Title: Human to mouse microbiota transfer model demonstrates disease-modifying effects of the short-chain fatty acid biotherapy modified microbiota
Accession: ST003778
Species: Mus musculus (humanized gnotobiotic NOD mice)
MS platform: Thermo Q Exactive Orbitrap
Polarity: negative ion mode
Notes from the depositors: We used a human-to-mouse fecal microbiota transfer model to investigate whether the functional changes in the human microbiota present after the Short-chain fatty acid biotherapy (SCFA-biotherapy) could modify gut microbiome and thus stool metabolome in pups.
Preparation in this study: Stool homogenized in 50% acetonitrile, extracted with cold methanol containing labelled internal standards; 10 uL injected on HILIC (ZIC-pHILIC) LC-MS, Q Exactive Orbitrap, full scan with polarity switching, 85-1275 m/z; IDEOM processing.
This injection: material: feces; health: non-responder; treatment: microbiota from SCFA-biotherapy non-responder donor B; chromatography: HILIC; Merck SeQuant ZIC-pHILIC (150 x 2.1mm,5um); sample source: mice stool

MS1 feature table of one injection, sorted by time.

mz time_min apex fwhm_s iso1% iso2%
740.494 16.94 4.0e5 159 46 -
739.497 16.94 2.7e5 108 - -
446.189 16.97 3.1e5 16 - -
345.027 16.97 2.8e5 17 - -
307.072 16.98 2.3e6 17 - -
289.152 16.98 1.5e6 13 16 -
241.002 16.98 9.0e5 17 - -
503.161 16.98 8.0e5 83 - -
275.088 16.98 5.7e5 15 - -
277.140 16.98 4.7e5 30 - -
418.182 16.98 3.4e5 11 - -
158.543 16.98 3.3e5 16 - -
306.114 16.98 2.7e5 10 - -
242.115 16.98 2.4e5 15 - -
253.039 17.00 8.9e5 15 - -
544.188 17.00 3.4e5 36 - -
343.089 17.00 3.1e5 17 - -
217.035 17.01 4.8e5 18 - -
287.052 17.01 3.7e5 20 - -
493.013 17.01 3.5e5 12 - -
360.135 17.01 3.3e5 16 - -
449.189 17.03 3.2e5 7 - -
308.075 17.03 2.6e5 23 - -
375.152 17.03 2.5e5 21 - -
393.058 17.04 1.6e6 17 21 22
263.115 17.04 6.7e5 16 - -
351.039 17.04 4.8e5 31 - -
182.013 17.04 4.1e5 11 - -
455.189 17.04 3.2e5 24 - -
343.145 17.04 3.1e5 17 - -
317.186 17.06 1.5e6 14 - -
345.153 17.06 5.4e5 15 - -
317.219 17.06 5.3e5 5 - -
675.255 17.06 4.1e5 13 - -
158.070 17.06 3.8e5 12 - -
95.980 17.06 2.8e5 7 - -
317.096 17.07 1.1e6 13 - -
455.058 17.07 5.1e5 17 - -
233.114 17.07 4.4e5 13 - -
991.405 17.07 4.3e5 9 - -
